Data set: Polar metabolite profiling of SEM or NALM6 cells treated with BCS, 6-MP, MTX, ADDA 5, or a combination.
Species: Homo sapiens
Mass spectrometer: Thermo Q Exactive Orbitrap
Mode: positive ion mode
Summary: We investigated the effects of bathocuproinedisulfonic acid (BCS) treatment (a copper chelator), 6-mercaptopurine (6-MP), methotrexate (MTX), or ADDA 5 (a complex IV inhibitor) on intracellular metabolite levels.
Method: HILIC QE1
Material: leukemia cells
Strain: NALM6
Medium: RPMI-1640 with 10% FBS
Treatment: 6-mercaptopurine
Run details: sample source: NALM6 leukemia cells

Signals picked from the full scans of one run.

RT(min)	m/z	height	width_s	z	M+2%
10.51	375.114	4.8e5	11	-	-
10.51	247.056	4.3e5	11	-	-
10.51	362.119	2.2e5	13	-	-
10.51	441.079	1.6e5	24	-	-
10.51	495.109	7.0e4	31	-	-
10.51	360.113	6.7e4	18	-	-
10.51	522.251	5.4e4	77	-	-
10.51	249.071	4.9e4	34	-	-
10.51	336.092	4.8e4	7	-	-
10.51	388.048	4.8e4	23	-	-
10.51	521.196	4.2e4	24	-	-
10.54	124.124	1.4e5	10	-	-
10.54	365.069	1.1e5	16	-	-
10.54	123.079	7.5e4	21	-	-
10.54	307.065	7.1e4	11	-	-
10.54	117.066	5.7e4	21	-	-
10.59	124.050	1.9e5	23	-	-
10.59	124.096	1.1e5	29	-	-
10.59	139.074	5.5e4	13	-	-
10.59	84.055	4.4e4	10	-	-
10.64	618.072	6.8e4	21	-	-
10.67	277.102	2.9e5	15	-	-
10.67	246.001	6.0e4	31	-	-
10.67	188.128	3.9e4	13	-	-
10.67	206.055	3.9e4	13	-	-
10.67	157.080	3.6e4	10	-	-
10.70	229.045	8.1e5	21	1	-
10.70	206.113	3.8e5	28	-	-
10.70	242.641	3.6e5	11	2	-
10.70	451.119	3.2e5	20	1	-
10.70	251.027	1.4e5	13	-	-
10.70	247.087	1.1e5	137	-	-
10.70	484.276	1.1e5	16	-	-
10.70	410.373	1.1e5	39	-	-
10.70	183.040	1.0e5	29	-	-
10.70	88.112	1.0e5	75	-	-
10.70	617.947	8.9e4	49	-	-
10.70	143.081	6.6e4	98	-	-
10.70	72.081	6.4e4	88	-	-
10.70	513.119	6.3e4	31	-	-
10.70	75.100	6.2e4	96	-	-
10.70	433.108	5.1e4	24	-	-
10.70	132.102	5.0e4	51	-	-
10.70	188.175	4.9e4	10	-	-
10.70	214.118	4.6e4	77	-	-
10.70	344.060	4.6e4	15	-	-
10.70	129.066	4.5e4	36	-	-
10.70	485.219	4.4e4	13	-	-
10.70	680.478	4.3e4	10	-	-
10.70	143.039	4.0e4	11	-	-
10.73	181.008	2.7e5	50	-	-
10.73	95.060	1.6e5	65	-	-
10.73	361.087	1.0e5	24	-	-
10.73	366.066	8.9e4	65	-	-
10.73	529.986	6.0e4	16	-	-
10.73	265.066	5.8e4	23	-	-
10.73	171.040	4.8e4	49	-	-
10.73	133.079	4.5e4	24	-	-
10.73	196.982	4.5e4	11	-	-
10.73	482.996	4.4e4	24	-	-
10.73	172.108	4.2e4	23	-	-
10.73	348.055	4.0e4	13	-	-
10.75	181.990	4.6e4	20	-	-
10.78	347.071	6.9e5	16	-	-
10.78	237.196	5.4e4	70	-	-
10.78	437.091	5.0e4	16	-	-
10.78	823.593	4.2e4	16	-	-
10.78	576.129	4.2e4	13	-	-
10.81	346.087	5.5e5	16	1	6
10.81	537.037	2.7e5	21	-	-
10.81	383.093	1.0e5	21	-	-
10.81	289.066	1.0e5	23	-	-
10.81	387.064	5.5e4	31	-	-
10.81	474.085	5.2e4	15	-	-
10.81	112.076	4.5e4	72	-	-
10.81	384.076	4.5e4	15	-	-
10.81	189.087	4.4e4	29	-	-
10.81	309.227	4.3e4	11	-	-
10.81	187.000	4.0e4	11	-	-
10.81	200.103	4.0e4	31	-	-
10.81	480.097	3.7e4	36	-	-
10.84	216.050	2.3e5	13	-	-
10.84	260.040	1.1e5	13	-	-
10.84	443.094	5.2e4	26	-	-
10.86	469.129	8.2e4	20	-	-
10.86	404.024	7.3e4	16	-	-
10.86	255.008	7.2e4	23	-	-
10.86	434.092	6.9e4	21	-	-
10.86	268.066	6.2e4	23	-	-
10.86	200.055	5.8e4	21	-	-
10.86	90.091	5.5e4	54	-	-
10.86	374.362	4.9e4	64	-	-
10.86	182.044	4.9e4	15	-	-
10.86	275.051	4.7e4	8	-	-
10.86	301.066	4.5e4	23	-	-
10.86	221.055	4.0e4	47	-	-
10.89	247.056	5.1e5	21	1	-
10.89	190.034	2.9e5	26	-	-
10.89	225.071	2.4e5	28	-	-
10.89	598.000	2.0e5	18	1	-
10.89	319.077	1.8e5	11	-	-
10.89	314.108	1.8e5	13	-	-
10.89	240.050	1.7e5	10	-	-
10.89	338.071	1.4e5	18	-	-
10.89	118.079	1.4e5	60	-	-
10.89	446.093	1.3e5	10	-	-
10.89	174.997	1.2e5	18	-	-
10.89	336.092	9.4e4	18	-	-
10.89	147.028	9.1e4	39	-	-
10.89	211.018	8.7e4	23	-	-
10.89	360.053	8.2e4	26	-	-
10.89	386.080	8.1e4	23	-	-
10.89	206.077	7.9e4	20	-	-
10.89	302.098	7.3e4	18	-	-
10.89	320.108	7.1e4	26	-	-
10.89	274.139	7.0e4	10	-	-
10.89	366.085	6.5e4	21	-	-
10.89	444.078	6.3e4	11	-	-
10.89	416.081	6.1e4	20	-	-
10.89	344.108	6.0e4	21	-	-
10.89	197.001	5.6e4	16	-	-
10.89	355.098	4.7e4	16	-	-
10.89	336.103	4.2e4	23	-	-
10.89	453.026	4.1e4	8	-	-
10.92	244.045	2.2e5	11	-	-
10.92	199.107	1.6e5	77	-	-
10.92	377.082	1.4e5	18	-	-
10.92	139.988	1.2e5	18	-	-
10.92	443.051	7.8e4	15	-	-
10.92	181.014	6.4e4	16	-	-
10.92	194.030	6.0e4	8	-	-
10.92	445.097	4.9e4	11	-	-
10.92	150.026	4.7e4	52	-	-
10.92	214.180	4.6e4	25	-	-
10.92	323.045	4.4e4	7	-	-
10.92	349.017	4.3e4	10	-	-
10.92	354.103	4.2e4	20	-	-
10.92	337.076	4.1e4	34	-	-
10.92	176.081	4.1e4	62	-	-
10.92	118.065	3.8e4	10	-	-
10.94	156.990	3.5e5	16	-	-
10.94	270.001	1.6e5	18	-	-
10.94	157.988	1.4e5	16	-	-
10.94	198.017	1.3e5	21	-	-
10.94	82.014	7.4e4	16	-	-
10.94	229.973	7.2e4	15	-	-
10.94	315.067	6.8e4	13	-	-
10.94	113.963	6.3e4	25	-	-
10.94	271.997	5.6e4	18	-	-
10.94	254.062	4.9e4	16	-	-
10.94	314.134	4.7e4	28	-	-
10.97	164.067	8.8e5	21	1	12
10.97	123.040	5.7e5	20	1	17
10.97	195.025	5.0e5	16	1	15
10.97	228.975	2.0e5	18	-	-
10.97	199.015	1.7e5	20	-	-
10.97	213.035	1.7e5	16	-	-
10.97	158.986	1.7e5	16	-	-
10.97	226.974	1.6e5	18	-	-
10.97	141.051	1.4e5	21	-	-
10.97	230.970	7.8e4	18	-	-
10.97	211.002	5.1e4	18	-	-
10.97	128.070	4.4e4	77	-	-
10.97	274.040	4.3e4	8	-	-
11.00	154.990	4.8e5	21	-	-
11.00	182.077	1.3e5	26	-	-
11.00	124.125	4.5e4	15	-	-
11.00	268.001	4.2e4	15	-	-
11.03	236.051	1.6e5	16	-	-
11.03	196.016	1.6e5	23	-	-
11.03	169.977	8.4e4	29	-	-
11.05	307.077	5.3e5	16	1	-
11.08	618.198	9.5e4	8	-	-
11.08	152.995	3.6e4	11	-	-
11.11	618.323	4.1e4	13	-	-
11.11	368.165	4.0e4	41	-	-
11.11	120.102	3.6e4	16	-	-
11.16	452.245	5.6e4	56	-	-
11.16	380.093	4.3e4	26	-	-
11.16	265.066	3.6e4	16	-	-
11.19	444.031	1.4e5	20	-	-
11.19	617.821	1.3e5	13	-	-
11.19	590.088	7.7e4	18	-	-
11.19	706.225	7.0e4	26	-	-
11.19	467.113	3.7e4	26	-	-
11.22	85.076	6.2e4	21	-	-
11.24	124.096	5.9e4	11	-	-
11.24	359.058	5.5e4	20	-	-
11.24	229.199	5.4e4	57	-	-
11.24	170.081	4.2e4	29	-	-
11.24	182.190	4.2e4	51	-	-
11.24	207.108	4.1e4	10	-	-
11.24	159.076	3.8e4	90	-	-
11.24	226.159	3.7e4	18	-	-
11.24	170.092	3.7e4	51	-	-
11.24	300.216	3.6e4	25	-	-
11.27	117.113	3.6e4	26	-	-
11.30	142.938	5.4e4	8	-	-
11.33	144.065	3.3e5	46	-	-
11.33	126.055	2.4e5	31	-	-
